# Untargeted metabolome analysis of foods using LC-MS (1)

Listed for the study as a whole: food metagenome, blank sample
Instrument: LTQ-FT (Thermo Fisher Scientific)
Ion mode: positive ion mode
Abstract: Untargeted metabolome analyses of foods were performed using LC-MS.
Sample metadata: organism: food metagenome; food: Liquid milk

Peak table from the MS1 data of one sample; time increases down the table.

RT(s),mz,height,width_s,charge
2758,1012.873,5.7e4,17,-
2758,957.053,5.7e4,11,-
2758,581.319,5.7e4,8,-
2758,1218.859,4.7e4,13,-
2758,1011.937,4.5e4,19,-
2760,1432.407,3.0e5,19,-
2760,955.161,2.4e5,20,-
2760,1432.742,2.1e5,17,-
2760,1028.444,2.1e5,7,-
2760,955.384,2.0e5,20,-
2760,1028.365,1.9e5,15,-
2760,1028.521,1.8e5,13,-
2760,1015.215,1.4e5,9,-
2760,1228.350,1.3e5,18,-
2760,1218.661,1.2e5,9,-
2760,1114.230,1.0e5,28,-
2760,789.156,9.7e4,15,-
2760,552.416,9.7e4,38,-
2760,1008.293,9.1e4,17,-
2760,1296.828,7.9e4,9,-
2760,1115.563,7.0e4,19,-
2760,1336.874,5.4e4,11,-
2760,1015.551,5.3e4,11,-
2760,944.208,5.0e4,13,-
2762,955.053,2.5e5,7,-
2762,954.919,1.4e5,19,-
2762,1028.204,1.2e5,17,-
2762,891.383,1.1e5,15,-
2762,1296.499,1.1e5,11,-
2762,1113.981,9.6e4,34,-
2762,1015.382,7.6e4,11,-
2762,944.477,5.5e4,11,-
2762,1113.715,5.4e4,19,3
2762,1091.749,4.9e4,13,-
2762,1087.927,4.6e4,9,-
2764,1218.261,1.9e5,13,-
2764,1218.060,1.9e5,15,-
2764,1217.860,1.8e5,11,-
2764,1113.813,1.4e5,11,-
2764,954.906,1.3e5,25,-
2764,1113.895,1.2e5,11,-
2764,955.198,1.1e5,17,-
2764,1028.670,1.1e5,23,-
2764,1217.659,8.4e4,13,-
2764,945.920,6.5e4,15,-
2764,721.398,4.3e4,9,-
2766,1218.460,1.5e5,13,-
2766,954.840,1.5e5,19,-
2766,1485.084,1.3e5,19,-
2766,1484.972,1.0e5,21,-
2766,891.450,8.5e4,19,-
2766,1484.862,8.3e4,23,-
2766,1215.431,7.3e4,13,-
2766,870.328,7.3e4,7,-
2766,1485.419,7.0e4,13,-
2766,1415.070,6.5e4,24,-
2766,1102.901,6.1e4,21,3
2766,870.472,4.8e4,13,-
2768,955.125,1.3e5,25,-
2768,891.585,8.9e4,15,-
2768,1115.310,6.6e4,17,-
2770,1028.596,1.5e5,26,-
2770,1103.069,1.1e5,23,3
2770,1453.458,9.3e4,13,2
2770,1215.340,9.0e4,23,-
2770,1031.678,8.7e4,17,-
2770,1453.331,5.8e4,17,-
2770,502.209,5.7e4,8,-
2772,1028.143,3.4e5,21,-
2772,942.715,2.1e5,15,1
2772,869.964,2.0e5,12,-
2772,1130.355,1.9e5,17,1
2772,1485.193,1.7e5,21,-
2772,1132.557,1.6e5,17,-
2772,1031.751,1.5e5,21,-
2772,869.890,1.5e5,25,-
2772,789.169,1.4e5,33,-
2772,1311.511,1.3e5,11,-
2772,1258.400,1.2e5,13,-
2772,1029.874,9.3e4,31,1
2772,1453.703,9.1e4,21,-
2772,1031.055,9.0e4,25,-
2772,841.122,4.3e4,19,-
2774,1413.446,3.7e5,25,-
2774,942.130,2.3e5,11,3
2774,1256.064,2.3e5,17,3
2774,1131.054,2.2e5,13,-
2774,984.727,2.1e5,21,-
2774,1000.783,1.6e5,17,-
2774,1130.253,1.6e5,11,1
2774,914.532,1.4e5,23,-
2774,917.050,1.4e5,17,-
2774,1311.182,1.3e5,15,-
2774,807.898,1.3e5,11,-
2774,1114.144,1.3e5,21,-
2774,943.797,1.2e5,21,-
2774,869.810,1.2e5,11,-
2774,1258.066,1.2e5,9,-
2774,870.199,1.1e5,13,-
2774,1279.941,1.1e5,23,-
